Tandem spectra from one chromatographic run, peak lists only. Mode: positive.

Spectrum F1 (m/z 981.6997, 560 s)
853.5837:100, 891.5941:66, 981.7025:65, 741.4935:55, 854.5840:50, 725.4548:50, 979.6833:46, 893.6076:40, 835.5750:40, 701.4552:37, 726.4657:33, 892.5976:33, 765.5072:31, 541.3488:26

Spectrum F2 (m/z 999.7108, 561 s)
911.6204:100, 999.7090:62, 912.6248:58, 823.5334:36, 893.6102:31, 181.0465:26, 335.2173:25, 433.2553:20, 517.3475:20, 781.4889:20, 575.3563:19, 894.6136:19, 265.1403:18, 645.3979:18

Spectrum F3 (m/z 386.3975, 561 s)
300.3256:100, 284.3300:98, 282.3140:93, 285.3312:22, 301.3253:17, 283.3165:17, 368.3927:13, 369.3849:5

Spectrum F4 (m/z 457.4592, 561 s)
300.3253:100, 301.3272:49, 282.3138:11, 302.3351:8, 338.3842:5, 283.3150:5, 109.1006:5

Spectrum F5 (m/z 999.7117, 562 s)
911.6232:100, 781.4855:65, 999.7106:62, 629.3668:55, 912.6254:53, 669.3981:49, 782.4913:38, 763.4737:28, 757.4851:28, 823.5315:27, 851.5685:26, 739.4778:26, 893.6125:25, 869.5746:24

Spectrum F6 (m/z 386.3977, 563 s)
284.3296:100, 300.3244:91, 282.3154:75, 368.3860:22, 283.3188:14, 285.3350:13, 301.3271:10, 369.3941:4

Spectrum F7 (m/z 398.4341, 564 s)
310.3454:100, 396.4226:50, 328.3607:45, 398.4339:20, 311.3494:20, 312.3607:16, 329.3607:15, 296.3358:11, 272.3002:10, 272.2546:9, 156.1769:9, 324.3277:9, 142.1628:8, 240.2704:7

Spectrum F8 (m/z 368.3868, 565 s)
368.3878:100, 366.3761:3, 298.3092:3, 326.3742:3, 366.4078:2, 200.2031:2, 102.0976:2, 187.1248:2, 149.1005:2

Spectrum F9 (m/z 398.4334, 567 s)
310.3511:100, 328.3548:61, 311.3488:28, 396.4589:27, 329.3611:23, 398.4350:21, 312.3660:12, 170.1886:12, 272.3032:10, 107.0846:8, 313.3599:7, 380.3889:7, 300.3303:7, 341.3656:7

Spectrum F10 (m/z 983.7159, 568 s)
895.6257:100, 983.7220:76, 896.6345:69, 741.4891:38, 629.4023:29, 853.5796:27, 877.6129:25, 743.4988:24, 965.7045:24, 671.4844:24, 489.2820:22, 725.4934:20, 517.3496:20, 711.4692:19

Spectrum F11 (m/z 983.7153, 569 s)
895.6311:100, 983.7170:70, 853.5834:59, 896.6266:52, 835.5734:34, 765.4999:30, 741.4916:29, 877.6252:28, 743.5068:26, 854.5923:22, 701.4633:21, 782.6021:19, 965.6969:19, 629.4036:18

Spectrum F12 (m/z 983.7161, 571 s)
983.7126:100, 853.5831:83, 895.6254:82, 741.4931:76, 701.4567:62, 854.5893:47, 742.5013:44, 855.6014:44, 896.6389:41, 893.6040:35, 702.4594:31, 835.5701:30, 743.5074:30, 713.4746:28

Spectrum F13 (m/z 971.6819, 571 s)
813.5896:100, 971.6768:72, 725.4907:70, 901.7192:67, 902.7303:54, 796.5685:47, 814.5993:46, 883.5938:45, 795.5776:44, 501.3579:35, 461.3605:35, 661.4702:34, 713.4897:34, 885.5981:30

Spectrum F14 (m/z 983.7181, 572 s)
855.5969:100, 741.4899:88, 893.6126:85, 983.7104:79, 895.6238:61, 894.6054:60, 701.4590:53, 853.5833:51, 981.7051:44, 854.5770:36, 767.5130:35, 837.5797:31, 896.6266:31, 742.4861:29

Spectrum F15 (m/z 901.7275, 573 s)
901.7186:100, 621.4796:28, 599.5002:22, 622.4910:14, 600.4995:10, 601.5080:8, 109.1010:7, 353.2479:6, 450.3339:5, 327.1964:5, 170.0567:4, 310.1898:4, 245.1962:4, 589.4221:4

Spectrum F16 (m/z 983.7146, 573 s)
855.5934:100, 983.7151:90, 893.6096:83, 853.5758:71, 741.4859:61, 725.4794:59, 894.6087:52, 854.5927:46, 981.6989:46, 856.5984:41, 701.4633:37, 895.6232:34, 742.4856:34, 726.4604:31

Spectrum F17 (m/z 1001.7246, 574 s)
913.6388:100, 914.6438:67, 1001.7257:66, 265.1409:23, 181.0463:19, 353.1598:19, 505.2801:18, 915.6440:18, 253.0663:17, 587.3643:17, 741.4905:17, 729.4897:16, 605.3588:15, 195.0629:15

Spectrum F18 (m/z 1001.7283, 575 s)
1001.7277:100, 913.6390:80, 914.6393:45, 181.0469:40, 353.1570:33, 281.1352:30, 253.0701:23, 365.2304:22, 319.2246:19, 337.1629:19, 265.1400:19, 741.4933:18, 629.3708:18, 617.3875:18

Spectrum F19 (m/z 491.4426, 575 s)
491.4452:100, 489.4286:25, 242.2849:4, 229.1435:4, 316.8012:4, 163.0809:4, 397.0536:3, 424.7944:3, 488.4992:3, 263.2393:3, 271.3177:3

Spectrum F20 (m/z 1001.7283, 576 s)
913.6349:100, 1001.7273:90, 914.6418:56, 783.5026:43, 629.3649:43, 871.5894:43, 717.4558:28, 699.4422:28, 853.5790:27, 687.4736:26, 605.3625:21, 719.4653:20, 872.5962:20, 630.3634:20

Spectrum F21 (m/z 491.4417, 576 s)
491.4435:100, 489.4288:19, 211.2173:5, 221.1237:5, 489.3353:4

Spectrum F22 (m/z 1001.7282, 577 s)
1001.7295:100, 913.6346:71, 871.5910:45, 914.6396:41, 687.4796:39, 783.5005:37, 605.3615:36, 853.5811:32, 872.5925:31, 405.2246:31, 873.6027:30, 629.3665:29, 741.4630:25, 389.2308:24

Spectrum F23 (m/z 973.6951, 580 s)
885.6122:100, 973.7007:74, 886.6163:49, 461.3547:38, 333.2014:38, 939.6905:27, 713.4970:26, 240.0619:25, 701.4986:22, 685.4871:22, 317.2109:21, 627.4586:21, 505.3508:20, 377.2671:19

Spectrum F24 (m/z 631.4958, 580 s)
474.3115:100, 530.3743:65, 586.4389:35, 475.3121:24, 531.3740:24, 418.2504:20, 587.4392:13, 476.3192:6, 532.3824:6, 588.4457:5, 419.2528:5, 362.1843:4

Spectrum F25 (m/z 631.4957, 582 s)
474.3131:100, 530.3749:61, 475.3152:31, 586.4351:29, 531.3782:23, 418.2511:23, 587.4396:11, 532.3818:6, 419.2496:6

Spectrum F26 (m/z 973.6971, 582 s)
885.6052:100, 973.6993:54, 886.6143:42, 333.2039:31, 755.5789:30, 701.4971:29, 461.3604:27, 335.2210:26, 867.6025:26, 699.4885:22, 955.6833:21, 627.4537:21, 629.4752:20, 939.6976:20

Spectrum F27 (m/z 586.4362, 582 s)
474.3111:100, 418.2506:43, 530.3723:34, 475.3161:23, 362.1882:13, 419.2547:11, 531.3739:11, 586.4444:7, 363.1949:5, 306.1246:5, 338.2191:5

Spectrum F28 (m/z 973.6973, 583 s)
885.6082:100, 886.6114:52, 973.6963:51, 755.5763:26, 461.3581:20, 333.2024:18, 939.6858:17, 701.4947:17, 887.6158:16, 377.2636:16, 851.5999:15, 827.6008:15, 713.4926:15, 725.4959:15

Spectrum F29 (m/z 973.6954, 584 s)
885.6058:100, 973.6958:58, 886.6114:47, 813.5867:31, 725.4915:30, 827.6010:20, 726.5027:18, 795.5749:16, 887.6114:15, 661.4639:14, 739.5115:14, 814.5851:14, 701.4937:13, 333.2048:13

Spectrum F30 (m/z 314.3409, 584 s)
282.3144:100, 283.3172:15, 314.3402:12, 226.2511:9, 244.2599:8, 170.1933:7, 184.2001:5, 268.2891:5, 284.3269:4

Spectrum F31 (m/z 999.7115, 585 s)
999.7183:100, 839.5923:48, 911.6136:41, 912.6212:27, 853.6091:27, 339.1858:25, 335.2151:24, 697.4586:22, 708.4935:20, 869.5947:19, 739.5004:19, 871.5862:18, 685.4537:17, 353.1696:17

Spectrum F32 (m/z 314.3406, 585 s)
282.3138:100, 283.3161:21, 226.2524:19, 314.3420:11, 244.2610:9, 212.2391:7, 254.2838:6, 170.1917:5, 156.1728:5, 268.2971:4

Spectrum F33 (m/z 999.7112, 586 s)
911.6180:100, 999.7130:91, 839.6000:60, 912.6259:55, 709.4653:54, 837.5967:40, 723.4859:35, 821.5976:34, 869.5669:31, 840.6190:29, 727.5180:28, 841.6066:28, 751.5080:27, 335.2174:27

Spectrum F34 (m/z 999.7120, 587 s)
999.7142:100, 911.6202:82, 839.5994:73, 335.2178:50, 912.6214:43, 727.5137:40, 751.5083:34, 687.4783:33, 728.5175:27, 752.5095:26, 688.4803:25, 853.6126:23, 669.4755:23, 821.5855:22

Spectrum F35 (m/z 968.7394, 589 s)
685.4651:100, 845.5817:90, 901.7298:79, 902.7278:63, 813.5849:54, 701.4995:50, 661.4662:41, 885.6143:41, 501.3531:39, 699.4921:38, 313.2787:38, 811.5728:35, 827.5768:32, 827.6082:32

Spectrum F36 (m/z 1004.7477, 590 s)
1004.7441:100, 281.1369:69, 181.0470:52, 253.0699:37, 873.6144:32, 1000.7285:31, 577.3680:30, 671.4808:29, 453.2396:26, 353.1583:26, 365.2275:26, 265.1367:25, 731.5060:25, 323.1454:22

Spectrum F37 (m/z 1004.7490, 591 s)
1004.7471:100, 873.6081:75, 687.4786:48, 565.3327:42, 477.2415:38, 405.2229:37, 701.4634:36, 874.6008:35, 353.1620:34, 712.4810:33, 719.4662:31, 575.3832:26, 365.2363:25, 395.1991:25

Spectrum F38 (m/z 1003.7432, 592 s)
1003.7393:100, 873.6074:49, 687.4819:30, 874.6143:30, 405.2211:26, 565.3323:18, 701.4628:18, 719.4674:18, 477.2469:18, 688.4826:18, 389.2310:16, 711.4853:16, 395.2003:13, 577.3734:12

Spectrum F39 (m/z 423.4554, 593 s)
298.3070:100, 172.2059:81, 228.2703:70, 380.3918:59, 133.0987:50, 152.1441:50, 336.3623:45, 272.2878:43, 366.4267:43, 363.1830:41, 421.2151:41, 352.3686:40, 324.3707:39, 291.2356:36

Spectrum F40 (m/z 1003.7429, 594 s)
1003.7440:100, 873.6056:69, 687.4785:45, 874.6106:42, 589.3369:35, 719.4649:25, 743.4755:24, 405.2223:23, 701.4580:20, 855.5952:19, 207.0984:14, 688.4839:14, 253.0680:13, 477.2399:12

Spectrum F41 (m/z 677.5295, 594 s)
547.3975:100, 548.3981:47, 356.3900:15, 263.1229:15, 677.5230:12, 207.1045:11, 659.5272:9, 549.4068:9, 660.5345:6, 341.3068:6, 547.3479:6

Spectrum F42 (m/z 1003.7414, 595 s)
1003.7432:100, 873.6054:79, 589.3343:63, 743.4688:49, 874.6107:48, 687.4800:30, 744.4729:26, 590.3361:26, 719.4686:21, 855.5963:18, 559.3615:18, 725.4600:16, 875.6076:16, 701.4590:15

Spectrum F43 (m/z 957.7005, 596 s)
957.7004:100, 869.6143:72, 797.5883:47, 813.5872:46, 661.4610:42, 701.4956:38, 870.6093:36, 811.6034:33, 795.5791:28, 829.5820:27, 725.4995:27, 814.5893:25, 939.6985:22, 335.2189:22

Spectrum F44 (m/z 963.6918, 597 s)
877.6164:100, 835.5750:96, 747.4864:77, 875.6010:75, 335.2199:67, 876.6059:60, 725.5011:59, 963.6868:53, 836.5870:51, 818.5607:45, 947.6956:43, 683.4498:42, 653.4763:41, 878.6089:41

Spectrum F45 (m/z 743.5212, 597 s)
433.3069:100, 431.2913:80, 655.4221:53, 490.3045:52, 497.2729:47, 247.1269:41, 574.3998:31, 615.4156:30, 335.2164:27, 317.2098:26, 333.2017:25, 378.3215:22, 377.3161:22, 491.3128:22

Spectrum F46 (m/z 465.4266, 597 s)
465.4246:100, 340.3899:5, 356.3936:3, 124.0398:3, 131.0865:3, 369.4014:2, 232.8397:2, 326.3882:2

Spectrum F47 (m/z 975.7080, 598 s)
975.7082:100, 643.4221:61, 592.6739:46, 773.5519:43, 973.7001:40, 685.4642:37, 644.4166:29, 939.6876:26, 813.5845:24, 699.4857:23, 787.5617:23, 549.3776:23, 887.6156:22, 885.6211:22

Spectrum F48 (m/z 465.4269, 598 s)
465.4267:100, 183.1783:3, 239.2452:2, 356.3867:2, 254.2452:2, 114.1310:2, 142.9409:2, 173.1358:2, 112.1247:2, 463.2972:2, 297.3331:1, 338.3772:1, 294.8803:1, 214.2509:1

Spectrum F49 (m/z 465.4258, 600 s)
465.4273:100, 338.3753:6, 356.3850:4, 119.0885:3, 211.2063:2, 340.3827:2, 109.0960:2, 183.1738:2, 422.4746:2

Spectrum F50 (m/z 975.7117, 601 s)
975.7103:100, 461.3577:31, 845.5710:28, 757.4872:25, 673.4638:20, 501.3548:18, 815.6004:17, 846.5748:17, 377.2646:17, 685.4758:16, 811.5706:16, 755.5723:16, 887.6293:16, 942.7136:14

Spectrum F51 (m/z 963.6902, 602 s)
837.5815:100, 725.4951:79, 726.5034:54, 963.6942:48, 835.5722:45, 877.6146:42, 685.4706:37, 708.4845:34, 207.1019:30, 838.6006:30, 836.5818:29, 335.2241:28, 875.5957:25, 669.4687:24

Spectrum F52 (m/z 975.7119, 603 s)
975.7145:100, 661.4652:27, 815.5965:26, 816.6002:14, 673.4663:13, 811.5866:12, 461.3596:12, 662.4719:11, 845.5806:11, 645.4698:11, 675.4797:10, 377.2720:10, 643.4555:10, 449.2851:10

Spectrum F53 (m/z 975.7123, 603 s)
975.7100:100, 661.4676:38, 815.5988:30, 816.5992:20, 461.3603:17, 643.4528:15, 662.4684:14, 501.3582:13, 845.5756:13, 645.4659:13, 377.2647:11, 659.4761:11, 829.6130:11, 673.4681:10

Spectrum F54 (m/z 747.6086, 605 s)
747.6094:100, 300.3287:7, 467.3628:6, 433.3120:6, 251.1780:5, 615.4139:4, 339.2747:4, 435.3784:4, 575.3657:4, 101.0719:3, 193.0894:3, 379.3046:3, 335.2192:3, 745.5816:3

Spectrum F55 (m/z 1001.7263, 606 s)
1001.7285:100, 698.4667:35, 841.6190:31, 687.4776:29, 697.4740:29, 842.6190:24, 913.6392:22, 711.4906:21, 871.5855:21, 527.3625:19, 999.7208:19, 688.4775:18, 839.5894:17, 685.4907:17

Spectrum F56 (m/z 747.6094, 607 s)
747.6092:100, 435.3165:16, 433.3060:15, 657.4473:9, 335.2138:9, 195.0983:8, 436.3254:6, 658.4415:6, 489.3144:5, 207.1021:5, 449.2734:4, 728.5422:4, 434.3133:4, 711.5547:4

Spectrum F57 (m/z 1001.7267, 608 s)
1001.7235:100, 697.4656:58, 871.5948:47, 711.4749:42, 837.5782:34, 841.6042:33, 913.6507:31, 725.4985:31, 842.6250:27, 698.4657:26, 741.4869:26, 872.6063:24, 839.5929:20, 333.1996:20

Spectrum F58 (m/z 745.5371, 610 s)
433.3062:100, 657.4489:30, 434.3089:27, 335.2193:18, 492.3180:17, 658.4504:15, 505.3272:10, 745.5350:10, 435.3157:7, 247.1302:4, 493.3217:4, 727.5279:4, 317.2058:4

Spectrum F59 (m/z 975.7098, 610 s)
685.4645:100, 975.7117:90, 686.4720:73, 699.4803:59, 801.5796:58, 713.5037:56, 815.6033:54, 845.5857:49, 973.7322:48, 689.4911:46, 701.5035:44, 714.5000:36, 253.0690:35, 240.0579:35

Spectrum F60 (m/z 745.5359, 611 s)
433.3073:100, 434.3103:29, 616.4451:26, 492.3214:19, 505.3254:17, 617.4460:14, 335.2186:9, 745.5330:9, 506.3350:9, 657.4477:8, 435.3185:8, 493.3247:6, 491.3082:5, 658.4504:5

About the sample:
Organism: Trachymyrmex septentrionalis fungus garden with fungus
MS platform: maXis
Sample: strain: JKS1884; method: C18 reverse phase, ESI positive, maXis Q-TOF; extract: dichloromethane-methanol 2:1; material: fungus garden
Title: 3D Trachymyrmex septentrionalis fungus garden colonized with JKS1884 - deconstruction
